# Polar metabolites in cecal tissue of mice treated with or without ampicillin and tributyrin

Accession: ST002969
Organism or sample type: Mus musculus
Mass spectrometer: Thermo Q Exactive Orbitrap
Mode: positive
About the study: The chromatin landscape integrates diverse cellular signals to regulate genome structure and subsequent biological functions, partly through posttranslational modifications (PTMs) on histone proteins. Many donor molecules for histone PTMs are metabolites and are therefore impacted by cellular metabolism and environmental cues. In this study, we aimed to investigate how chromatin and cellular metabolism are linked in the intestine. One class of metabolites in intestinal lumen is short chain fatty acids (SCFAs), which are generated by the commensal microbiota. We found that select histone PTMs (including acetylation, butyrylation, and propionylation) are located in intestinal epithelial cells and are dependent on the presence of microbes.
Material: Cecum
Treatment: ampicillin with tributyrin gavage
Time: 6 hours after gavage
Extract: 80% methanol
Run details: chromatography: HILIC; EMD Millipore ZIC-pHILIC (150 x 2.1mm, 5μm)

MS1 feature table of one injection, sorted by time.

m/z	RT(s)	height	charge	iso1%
84.044	593	1.7e5	-	-
138.122	593	1.4e5	-	-
141.123	593	1.2e5	-	-
174.076	593	8.3e4	-	-
177.069	593	8.3e4	-	-
438.239	594	1.6e5	-	-
770.307	594	9.1e4	1	39
353.192	595	6.9e5	-	-
102.128	595	4.4e5	-	-
60.044	595	3.7e5	-	-
91.107	595	3.1e5	-	-
189.087	595	2.5e5	-	-
376.101	595	2.4e5	-	-
290.143	595	1.9e5	-	-
358.197	595	1.3e5	-	-
245.186	595	1.3e5	-	-
205.118	595	1.2e5	-	-
140.125	595	9.7e4	-	-
221.092	595	9.6e4	-	-
535.109	596	2.6e5	1	24
516.229	596	1.6e5	1	22
514.250	596	8.9e4	1	28
439.243	596	8.8e4	-	-
328.139	597	6.9e5	1	18
144.102	597	6.2e5	-	-
104.107	597	5.9e5	-	-
58.065	597	3.6e5	-	-
170.081	597	2.9e5	-	-
176.092	597	2.1e5	-	-
138.091	597	1.9e5	-	-
158.118	597	1.6e5	-	-
243.134	597	1.5e5	-	-
144.048	597	1.3e5	-	-
310.128	597	1.1e5	-	-
402.160	597	8.7e4	-	-
186.076	599	6.2e5	-	-
194.102	599	6.0e5	-	-
72.977	599	4.8e5	-	-
205.090	599	2.4e5	-	-
290.135	599	2.2e5	-	-
186.112	599	1.3e5	-	-
101.060	599	1.2e5	-	-
202.119	599	1.1e5	-	-
132.053	599	1.0e5	-	-
115.075	599	7.8e4	-	-
174.112	601	6.7e5	-	-
56.050	601	3.1e5	-	-
130.061	601	2.7e5	-	-
285.156	601	2.4e5	-	-
159.076	601	2.1e5	-	-
255.145	601	1.6e5	-	-
279.134	601	8.6e4	-	-
518.224	601	1.2e5	1	28
143.118	603	8.4e4	-	-
753.657	603	8.4e4	2	63
158.154	605	5.5e5	1	8
116.107	605	4.4e5	-	-
145.050	605	4.3e5	-	-
180.032	605	3.8e5	-	-
297.144	605	3.1e5	-	-
246.108	605	2.9e5	-	-
148.060	605	2.3e5	-	-
156.065	605	1.6e5	-	-
163.073	605	1.5e5	-	-
168.090	605	1.2e5	-	-
404.155	605	9.9e4	-	-
70.065	605	9.4e4	-	-
585.759	605	1.2e5	1	31
462.289	605	1.1e5	1	26
208.064	607	9.2e5	1	8
84.044	607	8.8e5	-	-
61.040	607	7.6e5	-	-
113.107	607	7.5e5	-	-
239.139	607	7.1e5	-	-
144.066	607	5.4e5	-	-
150.112	607	5.3e5	-	-
134.081	607	4.5e5	-	-
172.133	607	3.4e5	-	-
127.050	607	2.9e5	-	-
246.096	607	1.7e5	-	-
223.101	607	1.5e5	-	-
124.087	607	1.5e5	-	-
275.124	607	1.3e5	-	-
338.341	607	1.0e5	-	-
192.050	607	8.9e4	-	-
96.044	607	8.4e4	-	-
502.162	607	1.7e5	1	24
160.133	608	6.6e5	1	8
244.079	608	3.4e5	-	-
155.118	608	2.5e5	-	-
325.160	608	2.1e5	-	-
430.157	608	1.6e5	-	-
193.064	608	1.4e5	-	-
188.092	608	9.1e4	-	-
262.069	608	8.4e4	-	-
112.075	608	8.4e4	-	-
486.189	609	2.6e5	-	-
120.065	610	3.7e5	-	-
98.060	610	1.9e5	-	-
74.060	610	1.8e5	-	-
